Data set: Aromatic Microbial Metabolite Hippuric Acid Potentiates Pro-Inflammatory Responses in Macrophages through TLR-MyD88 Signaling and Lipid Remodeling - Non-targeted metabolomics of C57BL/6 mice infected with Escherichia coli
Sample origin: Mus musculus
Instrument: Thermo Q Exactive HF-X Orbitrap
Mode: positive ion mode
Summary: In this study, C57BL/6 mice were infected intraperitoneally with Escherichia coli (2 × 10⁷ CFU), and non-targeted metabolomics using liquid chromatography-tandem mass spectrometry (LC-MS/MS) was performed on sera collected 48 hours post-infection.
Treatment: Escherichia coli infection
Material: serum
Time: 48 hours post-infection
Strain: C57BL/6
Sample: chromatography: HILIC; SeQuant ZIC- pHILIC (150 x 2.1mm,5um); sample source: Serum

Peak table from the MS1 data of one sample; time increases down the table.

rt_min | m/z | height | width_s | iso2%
9.77 | 284.0535 | 3.6e5 | 10 | -
9.77 | 149.0601 | 3.2e5 | 7 | -
9.78 | 239.1396 | 4.5e6 | 46 | -
9.78 | 131.0343 | 1.2e6 | 8 | -
9.80 | 336.0485 | 2.4e6 | 8 | -
9.80 | 171.0269 | 1.2e6 | 7 | -
9.80 | 270.1011 | 1.0e6 | 9 | -
9.80 | 191.0668 | 9.8e5 | 8 | -
9.80 | 166.0715 | 9.5e5 | 8 | -
9.80 | 212.0899 | 9.3e5 | 33 | -
9.80 | 124.0398 | 6.8e5 | 8 | -
9.80 | 193.0089 | 3.0e5 | 8 | -
9.82 | 114.0917 | 5.8e6 | 10 | -
9.82 | 59.0608 | 4.2e6 | 5 | -
9.82 | 249.0459 | 4.1e6 | 3 | -
9.82 | 241.0317 | 3.6e6 | 3 | -
9.82 | 272.0899 | 2.4e6 | 12 | -
9.82 | 277.1400 | 2.1e6 | 8 | -
9.82 | 194.1181 | 1.6e6 | 415 | -
9.82 | 212.0440 | 9.2e5 | 8 | -
9.82 | 212.0909 | 6.9e5 | 18 | -
9.82 | 64.0161 | 4.6e5 | 19 | -
9.82 | 166.0868 | 2.7e5 | 21 | -
9.84 | 235.0931 | 3.8e6 | 9 | -
9.84 | 234.0777 | 2.1e6 | 41 | -
9.84 | 238.0749 | 8.0e5 | 10 | -
9.84 | 238.0926 | 3.0e5 | 16 | -
9.86 | 233.9566 | 9.4e5 | 12 | -
9.86 | 111.0444 | 2.7e5 | 62 | -
9.88 | 469.1068 | 1.0e6 | 10 | -
9.88 | 263.0137 | 5.6e5 | 9 | -
9.88 | 347.1681 | 4.1e5 | 9 | -
9.88 | 158.9866 | 3.0e5 | 27 | -
9.90 | 175.0831 | 1.3e6 | 9 | -
9.90 | 172.0722 | 6.6e5 | 14 | -
9.90 | 217.0325 | 3.4e5 | 6 | -
9.92 | 292.1145 | 1.5e6 | 9 | -
9.92 | 271.0279 | 9.6e5 | 8 | -
9.92 | 190.9932 | 4.4e5 | 7 | -
9.92 | 220.0645 | 3.6e5 | 8 | -
